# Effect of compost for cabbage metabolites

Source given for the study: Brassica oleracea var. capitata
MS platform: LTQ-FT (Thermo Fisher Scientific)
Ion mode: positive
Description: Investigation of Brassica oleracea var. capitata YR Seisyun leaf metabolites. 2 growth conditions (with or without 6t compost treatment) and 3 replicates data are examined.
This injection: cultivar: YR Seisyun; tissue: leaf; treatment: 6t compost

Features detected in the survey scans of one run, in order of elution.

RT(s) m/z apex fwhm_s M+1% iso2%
1284 391.284 8.5e3 58 - -
1288 470.356 2.4e4 47 - -
1288 117.590 8.6e3 27 - -
1288 199.029 8.5e3 81 - -
1290 212.118 3.0e4 9 - -
1290 382.029 1.8e4 43 - -
1290 239.211 9.0e3 14 - -
1290 1101.735 7.5e3 33 - -
1292 610.296 1.3e4 49 - -
1293 551.351 2.6e4 33 - -
1293 834.908 8.8e3 12 - -
1295 212.118 2.8e4 8 - -
1295 1104.706 1.1e4 18 - -
1295 143.118 9.4e3 27 - -
1302 607.264 1.1e4 67 - -
1302 834.406 9.6e3 25 - -
1302 612.290 9.3e3 16 - -
1302 324.207 8.4e3 107 - -
1304 811.903 1.4e4 14 - -
1306 381.035 2.8e4 15 - -
1306 249.206 2.1e4 24 - -
1306 469.339 9.7e3 56 - -
1308 1146.752 2.8e4 70 - -
1308 382.029 1.7e4 12 - -
1308 223.534 8.8e3 14 - -
1310 405.209 1.0e4 85 - -
1313 551.852 1.4e4 66 - -
1313 117.589 1.2e4 93 - -
1313 294.264 9.6e3 18 - -
1313 1102.621 9.2e3 87 - -
1314 249.206 1.6e4 11 - -
1314 198.185 1.5e4 53 - -
1314 189.018 1.3e4 58 - -
1314 195.087 9.1e3 31 - -
1316 726.359 2.0e4 108 - -
1316 539.618 1.8e4 29 - -
1316 308.000 1.0e4 15 - -
1316 142.097 9.9e3 20 - -
1316 267.236 8.2e3 29 - -
1318 224.185 1.9e4 35 - -
1318 304.646 9.0e3 29 - -
1318 1118.765 8.0e3 37 - -
1320 610.273 2.3e4 52 - -
1320 249.206 1.5e4 9 - -
1320 610.305 7.5e3 59 - -
1324 223.531 9.3e3 16 - -
1327 541.281 2.2e4 56 - -
1327 224.186 1.3e4 18 - -
1329 391.284 9.2e3 74 - -
1329 609.234 7.9e3 48 - -
1331 381.035 2.4e4 20 - -
1331 188.020 1.3e4 19 - -
1331 610.296 1.1e4 12 - -
1331 294.263 9.3e3 11 - -
1335 239.211 1.0e4 27 - -
1337 294.264 1.1e4 37 - -
1337 188.021 7.4e3 54 - -
1339 249.206 1.7e4 24 - -
1339 1123.598 7.8e3 61 68 -
1339 378.017 7.4e3 83 - -
1342 224.185 1.9e4 37 - -
1342 382.029 1.7e4 23 - -
1342 269.814 1.1e4 17 - -
1342 223.528 8.3e3 19 - -
1344 727.363 8.2e3 49 - -
1346 142.097 1.3e4 15 - -
1348 381.035 2.8e4 23 - -
1348 189.018 1.3e4 60 - -
1350 551.351 1.5e4 11 95 -
1354 309.997 1.3e4 23 - -
1354 812.418 1.2e4 51 - -
1354 142.097 7.3e3 10 - -
1360 249.206 1.3e4 12 - -
1362 469.121 4.7e4 7 - -
1362 378.039 4.1e4 188 - -
1362 382.029 2.5e4 22 - -
1362 496.125 2.2e4 7 - -
1362 496.115 2.2e4 7 - -
1362 610.296 1.4e4 14 - -
1362 1104.704 8.3e3 14 - -
1362 405.459 8.0e3 10 - -
1364 493.117 1.7e4 118 - -
1364 267.236 1.1e4 99 - -
1369 772.266 3.5e4 9 - -
1369 381.035 2.8e4 17 - -
1369 249.206 1.8e4 9 - -
1369 610.273 1.8e4 72 - -
1369 189.018 1.2e4 44 - -
1370 551.351 2.2e4 60 - -
1370 224.185 1.9e4 15 - -
1370 607.264 1.4e4 29 - -
1370 142.097 1.2e4 12 - -
1370 1123.596 1.1e4 35 - -
1370 405.209 1.0e4 26 - -
1374 394.113 3.4e4 8 - -
1374 142.097 1.0e4 20 - -
1376 323.121 4.7e4 12 - -
1376 306.095 4.0e4 10 35 -
1376 323.117 3.6e4 12 16 -
1376 306.091 2.7e4 12 - -
1376 351.155 1.3e4 8 - -
1376 198.185 1.2e4 15 - -
1376 1124.600 8.4e3 28 - -
1376 223.535 7.3e3 14 - -
1379 411.139 4.1e4 10 - -
1379 195.087 9.5e3 42 - -
1379 611.274 7.4e3 18 - -
1379 609.232 7.3e3 34 - -
1380 541.281 1.8e4 19 - -
1380 189.015 1.2e4 194 - -
1382 249.206 1.5e4 16 - -
1382 355.150 9.3e3 11 - -
1382 117.590 9.0e3 31 - -
1382 469.339 8.7e3 53 - -
1384 117.590 8.6e3 38 - -
1386 320.112 1.5e4 10 - -
1386 294.263 8.0e3 20 - -
1388 266.231 1.4e4 29 - -
1390 239.212 8.7e3 28 - -
1390 611.263 7.3e3 31 - -
1393 224.185 1.8e4 27 - -
1393 308.000 1.1e4 21 - -
1393 626.278 7.5e3 14 - -
1395 304.636 9.3e3 16 - -
1396 386.123 2.6e4 9 - -
1396 495.114 2.0e4 51 - -
1396 531.136 1.8e4 7 - -
1396 188.021 1.3e4 16 - -
1398 1285.402 4.8e4 7 - -
1398 772.285 3.8e4 11 50 -
1398 265.580 3.7e4 9 - -
1398 265.586 3.5e4 9 - -
1398 532.166 3.2e4 9 - -
1398 1363.511 2.4e4 7 - -
1398 1187.530 2.1e4 9 107 -
1398 265.582 1.9e4 7 - -
1398 265.590 1.7e4 7 - -
1398 386.134 1.4e4 7 - -
1398 199.029 8.8e3 40 - -
1398 377.047 7.6e3 14 - -
1400 188.020 1.7e4 22 - -
1400 309.997 1.6e4 122 - -
1400 189.018 1.1e4 27 - -
1400 1102.623 7.3e3 38 - -
1402 324.207 8.8e3 59 - -
1404 381.035 2.7e4 34 - -
1404 382.029 2.0e4 33 - -
1404 249.206 1.6e4 13 - -
1404 358.132 1.6e4 9 - -
1404 142.097 7.3e3 21 - -
1411 382.029 2.0e4 10 - -
1411 224.185 1.6e4 21 - -
1411 223.535 1.1e4 46 - -
1411 304.636 1.0e4 18 - -
1413 188.016 2.0e4 59 - -
1413 379.029 1.1e4 48 - -
1413 540.603 7.4e3 48 - -
1415 610.295 1.4e4 20 - -
1415 812.418 1.1e4 23 - -
1415 189.018 9.9e3 69 - -
1415 117.590 9.1e3 13 - -
1415 811.877 9.1e3 104 - -
1415 611.263 7.8e3 20 - -
1417 475.181 3.5e4 9 - -
1417 223.532 7.9e3 13 - -
1419 501.169 1.8e4 13 - -
1422 381.035 3.0e4 17 - -
1422 117.590 1.2e4 18 - -
1424 380.037 1.4e4 42 - -
1426 469.339 8.7e3 114 - -
1428 834.406 1.1e4 46 - -
1430 189.015 1.3e4 42 - -
1430 198.185 1.3e4 38 - -
1431 249.206 2.1e4 40 - -
1434 224.185 1.8e4 18 - -
1434 540.939 9.4e3 15 - -
1434 195.088 8.7e3 18 - -
1438 540.946 4.1e4 57 - -
1438 551.851 1.7e4 20 - -
1438 540.594 7.7e3 25 - -
1440 308.000 1.6e4 34 - -
1440 834.908 1.0e4 40 - -
1444 772.266 4.8e4 11 35 -
1444 1147.755 1.9e4 105 - -
1447 382.029 2.2e4 36 - -
1447 811.902 1.2e4 31 - -
1449 380.039 1.0e4 27 - -
1451 381.035 2.4e4 27 - -
1451 1146.752 2.3e4 58 - -
1451 117.590 1.2e4 25 - -
1453 474.233 2.4e4 13 - -
1455 294.264 8.7e3 75 - -
1457 1144.386 2.6e4 9 73 -
1457 189.019 1.0e4 15 - -
1457 611.277 7.5e3 17 - -
1459 470.356 3.3e4 145 - -
1459 405.201 1.0e4 59 - -
1462 612.207 2.3e4 138 33 -
1462 224.185 1.9e4 25 - -
1462 1121.728 1.4e4 18 - -
1464 540.604 9.4e3 27 - -
1466 249.206 1.6e4 21 - -
1466 189.015 1.2e4 81 - -
1468 457.290 4.1e4 8 - -
1468 223.532 8.0e3 23 - -
1470 501.093 3.1e4 9 - -
1470 189.018 1.3e4 20 - -
1472 198.185 7.6e3 17 - -
1475 224.185 1.6e4 13 - -
1476 381.035 2.7e4 23 - -
1476 405.451 8.9e3 46 - -
1478 459.222 4.2e4 9 - -
1478 382.029 2.0e4 18 - -
1478 610.273 1.7e4 52 - -
1480 249.206 1.5e4 25 - -
1480 811.901 1.2e4 10 - -
1480 189.017 1.1e4 37 - -
1480 812.418 1.1e4 42 - -
1480 1118.796 7.7e3 31 102 -
1482 819.413 1.1e4 18 - -
1482 223.536 9.1e3 23 - -
1482 609.234 8.5e3 69 - -
1484 198.185 8.4e3 18 - -
1486 224.185 1.7e4 12 - -
1489 188.019 1.7e4 60 - -
1489 469.348 9.5e3 44 - -
1491 188.016 1.7e4 101 - -
1493 559.341 7.7e3 39 - -
1495 117.589 1.1e4 42 - -
1495 199.029 7.7e3 31 - -
1499 304.636 1.1e4 29 - -
1499 811.439 8.0e3 85 - -
1501 117.590 1.0e4 76 - -
1501 195.087 8.7e3 17 - -
1501 304.646 8.1e3 42 - -
1503 382.029 2.0e4 23 - -
1505 304.634 1.7e4 120 - -
1505 249.206 1.7e4 26 - -
1505 309.997 1.0e4 13 - -
1505 405.208 8.7e3 140 - -
1509 493.116 1.7e4 75 - -
1509 810.453 9.2e3 113 - -
1511 266.232 4.9e4 313 - -
1511 368.615 2.8e4 9 - -
1511 528.625 1.9e4 9 - -
1511 382.028 1.4e4 9 - -
1513 368.605 3.4e4 9 - -
1513 381.035 2.8e4 18 - -
1513 978.353 2.6e4 9 - -
1513 495.114 2.1e4 62 - -
1516 1102.621 9.0e3 134 - -
1519 224.185 1.7e4 30 - -
1521 381.035 2.7e4 13 - -
1521 469.347 1.0e4 13 - -
1521 391.284 9.5e3 19 - -
1521 223.538 9.2e3 20 - -
1523 541.280 1.9e4 49 - -
1524 1104.705 1.2e4 64 - -
1524 811.903 1.1e4 28 - -
1524 610.305 9.1e3 48 - -
1524 1101.736 7.6e3 18 - -
1526 380.038 1.2e4 30 - -
1526 811.878 8.5e3 77 - -
1526 611.263 7.5e3 81 - -
1529 188.021 1.3e4 85 - -
1529 540.593 9.5e3 90 - -
1529 612.290 8.0e3 15 - -
1529 188.021 7.9e3 26 - -
1531 707.203 2.1e4 8 - -
1531 382.029 2.0e4 15 - -
1531 223.539 1.3e4 23 - -
1531 810.954 1.1e4 42 - -
1533 707.186 3.4e4 8 - -
1533 948.256 1.9e4 8 - -
1533 198.185 1.2e4 71 - -
1533 469.339 9.1e3 68 - -
1536 979.325 1.3e4 24 - -
1536 812.419 1.1e4 61 - -
1536 199.029 8.3e3 34 - -
1538 459.306 4.6e4 9 - -
1538 304.646 8.4e3 53 - -
1540 189.018 9.1e3 24 - -
1543 391.284 7.8e3 13 - -
1545 381.035 2.6e4 17 - -
1545 470.356 2.6e4 23 - -
1545 978.323 2.6e4 19 - -
1545 738.231 2.4e4 17 - -
1545 224.185 1.8e4 17 - -
1545 382.029 1.7e4 9 - -
1545 143.118 8.2e3 34 - -
1547 308.000 1.3e4 18 - -
1549 1123.596 8.5e3 65 76 -
1550 117.590 1.2e4 68 - -
1550 189.018 1.0e4 27 - -
1550 324.206 8.4e3 10 - -
1552 551.351 2.2e4 42 - -
1554 470.356 2.5e4 15 - -
1554 381.035 2.4e4 11 - -
1554 609.234 7.7e3 28 - -
1557 493.117 1.4e4 19 - -
1559 843.454 9.9e3 21 - -
1559 833.517 9.1e3 27 - -
1561 224.185 2.1e4 20 - -
1561 1101.735 9.2e3 53 - -
1561 239.212 8.3e3 24 - -
1563 142.097 1.4e4 13 - -
1563 379.029 1.3e4 57 - -
1563 117.589 1.0e4 19 - -
1565 1118.764 1.1e4 192 - -
1567 198.185 1.2e4 24 - -
1567 223.537 7.8e3 26 - -
1570 540.939 1.0e4 33 - -
1570 405.459 8.0e3 15 - -
1572 223.540 9.0e3 25 - -
1572 235.173 7.5e3 100 - -
1574 195.087 7.7e3 29 - -
1576 469.347 9.6e3 33 - -
1578 470.356 2.6e4 40 - -
1578 241.074 9.2e3 17 - -
1578 613.210 8.9e3 46 - -
1580 376.021 7.6e3 66 - -
1583 224.185 2.3e4 13 - -
1583 1495.769 1.5e4 103 - -
1583 309.997 1.4e4 40 - -
1585 188.016 2.0e4 64 - -
1585 142.097 1.6e4 15 - -
1585 249.206 1.5e4 19 - -
1585 380.038 1.5e4 19 - -
1585 199.029 1.2e4 38 - -
1585 405.201 1.0e4 82 - -
1587 810.953 8.9e3 23 - -
1587 609.234 8.0e3 30 - -
1589 224.185 4.2e4 10 - -
1589 381.035 2.7e4 11 - -
1591 117.590 1.1e4 27 - -
1591 188.021 9.0e3 12 - -
1591 143.118 7.4e3 36 - -
1593 818.913 1.9e4 57 - -
1593 189.018 1.3e4 42 - -
1593 304.646 1.1e4 13 - -
1594 266.232 4.8e4 68 - -
1594 810.874 4.4e4 1161 - -
1594 189.017 1.1e4 36 - -
1599 382.029 2.3e4 17 - -
1599 737.213 1.9e4 10 - -
1601 737.194 4.3e4 10 42 -
1601 811.400 2.6e4 34 - -
1601 978.263 1.8e4 8 - -
1603 198.185 1.0e4 17 - -
1605 117.590 1.0e4 60 - -
1605 223.541 9.9e3 10 - -
1605 1124.600 8.8e3 38 - -
1607 382.029 2.0e4 13 - -
1607 811.901 1.6e4 47 - -
1607 249.206 1.6e4 44 - -
1607 559.864 7.9e3 30 - -
1607 1102.620 7.7e3 34 - -
1607 818.396 7.6e3 20 - -
1610 324.206 9.6e3 9 - -
1610 469.360 7.7e3 28 - -
1612 610.211 1.6e4 32 - -
1612 405.209 9.9e3 27 - -
1612 469.347 9.9e3 20 - -
1612 657.265 9.7e3 24 - -
1612 304.645 9.6e3 29 - -
1612 540.928 7.4e3 17 83 -
1614 381.035 2.5e4 21 - -
1614 541.281 2.1e4 83 - -
1614 223.543 8.5e3 20 - -
1616 707.217 4.5e4 9 - -
1616 224.185 2.3e4 59 - -
1616 812.418 1.2e4 61 - -
1616 239.212 9.1e3 43 - -
1618 223.542 1.1e4 23 - -
1621 188.017 1.9e4 36 - -
1621 308.000 1.4e4 32 - -
1623 378.039 4.4e4 126 - -
1623 380.039 1.5e4 16 - -
1623 1101.736 7.4e3 23 - -
1627 382.029 2.1e4 19 - -
1627 142.097 9.7e3 16 - -
1627 819.414 8.2e3 16 - -
1629 469.339 9.9e3 68 - -
1631 266.230 1.6e4 41 - -
1631 360.150 9.8e3 32 - -
1631 818.369 7.5e3 35 - -
1634 470.356 3.0e4 135 - -
1636 612.288 9.2e3 27 - -
1636 1104.702 8.8e3 13 - -
1638 308.000 1.4e4 23 - -
1638 843.454 1.2e4 60 - -
1638 117.590 1.2e4 91 - -
1638 241.074 1.1e4 46 - -
1640 559.362 1.1e4 82 - -
1640 405.460 9.1e3 65 - -
1643 266.232 4.7e4 65 - -
1643 198.185 1.2e4 46 - -
1643 143.118 1.0e4 15 - -
1645 737.228 2.2e4 13 - -
1645 188.019 1.6e4 30 - -
